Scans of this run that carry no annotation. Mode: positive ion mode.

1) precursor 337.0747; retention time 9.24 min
[162.8706, 15%], [202.0744, 16%], [289.3040, 17%], [337.0719, 100%]

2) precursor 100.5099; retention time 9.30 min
[74.0061, 5%], [76.9986, 6%], [83.0856, 100%], [84.0887, 7%], [84.1058, 5%], [86.0036, 20%], [89.0019, 24%], [95.0090, 12%], [98.0072, 11%]

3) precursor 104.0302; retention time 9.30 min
[72.0092, 6%], [74.9549, 3%], [78.9972, 11%], [81.0145, 41%], [90.0194, 16%], [97.0076, 100%], [99.0033, 8%]

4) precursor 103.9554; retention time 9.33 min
[72.0093, 7%], [78.9971, 13%], [81.0143, 57%], [90.0196, 23%], [92.0483, 4%], [97.0075, 100%], [99.0032, 8%]

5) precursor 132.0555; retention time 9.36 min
[73.0287, 8%], [78.9990, 3%], [88.0043, 100%], [89.0020, 45%], [97.0095, 52%], [98.0072, 23%], [99.0033, 3%], [100.0143, 3%], [106.0149, 3%], [111.0202, 2%], [115.9640, 25%], [116.9720, 7%], [117.9594, 9%], [118.9672, 3%], [122.0191, 6%]

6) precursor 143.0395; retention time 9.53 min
[70.0128, 19%], [79.0180, 100%], [88.0232, 42%], [97.0077, 3%], [120.0236, 7%]

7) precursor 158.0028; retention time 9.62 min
[74.9377, 11%], [75.9356, 7%], [76.9330, 6%], [78.9972, 10%], [90.9477, 6%], [92.9481, 8%], [94.9436, 6%], [97.0076, 72%], [102.0913, 92%], [106.9919, 30%], [107.9502, 5%], [115.9641, 10%], [116.9677, 5%], [117.9596, 14%], [125.0025, 100%], [125.9608, 5%], [128.9506, 14%], [134.9724, 10%], [135.9450, 7%], [135.9696, 5%], [146.9614, 19%], [153.9559, 10%]

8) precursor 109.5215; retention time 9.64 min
[72.9373, 3%], [77.9989, 14%], [86.0064, 5%], [87.0041, 100%], [90.9476, 4%], [96.0092, 9%]

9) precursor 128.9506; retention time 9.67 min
[76.0017, 9%], [77.0012, 5%], [85.0069, 100%], [86.0064, 67%], [87.9555, 6%], [88.9525, 6%], [88.9752, 5%], [94.0120, 14%], [95.0111, 9%], [95.0312, 12%], [111.9683, 19%], [118.9669, 6%], [121.1030, 5%], [122.0191, 32%], [123.9654, 15%]

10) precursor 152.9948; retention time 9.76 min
[70.9420, 26%], [71.9407, 4%], [88.0043, 25%], [88.9523, 15%], [89.0020, 100%], [97.0094, 12%], [98.0072, 62%], [100.0141, 20%], [101.0110, 17%], [106.9630, 7%], [107.0010, 4%], [109.0192, 4%], [111.0804, 5%], [111.9682, 32%], [112.0181, 11%], [115.9643, 5%], [117.9594, 19%], [129.9789, 23%], [133.9744, 4%], [135.9697, 11%], [140.9754, 11%], [148.9770, 6%]

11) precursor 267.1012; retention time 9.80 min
[91.0541, 4%], [98.9841, 100%], [116.9945, 4%], [155.0475, 2%], [177.0693, 3%], [192.9114, 5%], [195.0802, 2%], [197.0581, 3%], [202.8956, 3%], [209.0791, 3%], [210.9212, 7%], [220.9058, 19%], [238.9161, 5%], [239.0702, 22%], [267.1001, 47%]

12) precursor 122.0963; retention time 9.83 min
[70.0128, 28%], [79.0180, 100%], [88.0232, 30%], [122.0963, 14%]

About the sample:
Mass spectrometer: Q Exactive
Preparation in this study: Natural products mixture analysed on a Q Exactive with a 10 cm C18 column.
Study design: A mixture of natural products from the NIH collection was analysed by LC-MS on a Q Exactive.
This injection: method: Q Exactive, C18 column 10 cm; material: NIH natural products mixture
Project: NIH NP mixture UV
Tags: NIH Natural products
